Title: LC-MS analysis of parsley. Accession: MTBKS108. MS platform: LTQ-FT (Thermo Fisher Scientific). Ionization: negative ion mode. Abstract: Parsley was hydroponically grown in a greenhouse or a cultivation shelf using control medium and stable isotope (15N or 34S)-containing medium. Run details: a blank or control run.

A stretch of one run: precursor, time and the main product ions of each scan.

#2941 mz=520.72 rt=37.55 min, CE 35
Ion m/z | norm. int.
:-: | :-:
236.96 | 367
374.06 | 198
406.02 | 337
444.26 | 450
473.03 | 117
475.50 | 414
476.79 | 596
494.88 | 217
497.45 | 1000
502.23 | 774

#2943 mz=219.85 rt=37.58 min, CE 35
Ion m/z | norm. int.
:-: | :-:
175.07 | 93
175.89 | 30
201.19 | 1000
201.99 | 690
204.89 | 96
220.06 | 136

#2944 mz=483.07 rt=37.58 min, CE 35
Ion m/z | norm. int.
:-: | :-:
195.12 | 207
227.13 | 369
279.06 | 168
387.27 | 154
401.16 | 275
403.32 | 153
436.94 | 1000
437.72 | 295
438.88 | 694
440.98 | 135
464.72 | 537
466.10 | 316

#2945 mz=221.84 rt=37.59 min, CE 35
Ion m/z | norm. int.
:-: | :-:
113.36 | 36
176.19 | 34
177.84 | 220
178.79 | 64
203.78 | 1000
211.65 | 44
221.91 | 242

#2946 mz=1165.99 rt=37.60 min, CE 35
Ion m/z | norm. int.
:-: | :-:
485.29 | 175
906.21 | 206
1006.05 | 869
1082.19 | 100
1106.71 | 205
1108.02 | 122
1147.56 | 1000

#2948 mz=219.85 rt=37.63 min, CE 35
Ion m/z | norm. int.
:-: | :-:
145.48 | 81
172.88 | 33
175.08 | 75
201.21 | 1000
201.98 | 967
202.65 | 37
204.76 | 156
220.00 | 185

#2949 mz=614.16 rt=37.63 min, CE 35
Ion m/z | norm. int.
:-: | :-:
468.11 | 762
517.09 | 395
524.79 | 1000
539.68 | 215
555.65 | 372
570.10 | 540
575.88 | 436
586.92 | 415
595.58 | 780
596.98 | 404

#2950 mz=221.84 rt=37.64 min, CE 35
Ion m/z | norm. int.
:-: | :-:
175.95 | 225
178.07 | 127
181.12 | 83
183.95 | 49
193.80 | 65
203.02 | 278
203.86 | 1000
211.68 | 90
221.84 | 160

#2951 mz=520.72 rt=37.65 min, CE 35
Ion m/z | norm. int.
:-: | :-:
302.87 | 606
322.30 | 130
331.12 | 252
374.60 | 959
407.35 | 172
413.86 | 267
423.03 | 606
424.09 | 271
436.44 | 253
445.78 | 893
448.59 | 145
452.05 | 1000
474.19 | 512
475.29 | 659
476.48 | 783
477.81 | 267
501.91 | 599

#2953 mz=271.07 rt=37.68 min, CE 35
Ion m/z | norm. int.
:-: | :-:
225.12 | 1000
226.37 | 51
228.01 | 34
235.07 | 45
243.00 | 36
253.07 | 487

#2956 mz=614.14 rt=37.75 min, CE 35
Ion m/z | norm. int.
:-: | :-:
523.84 | 165
545.98 | 97
567.86 | 1000
570.44 | 194
575.89 | 78
582.83 | 102
590.97 | 285
592.91 | 171
595.57 | 255
596.51 | 605
606.29 | 192

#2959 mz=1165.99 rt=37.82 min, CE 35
Ion m/z | norm. int.
:-: | :-:
792.55 | 702
1005.86 | 1000
1080.72 | 101
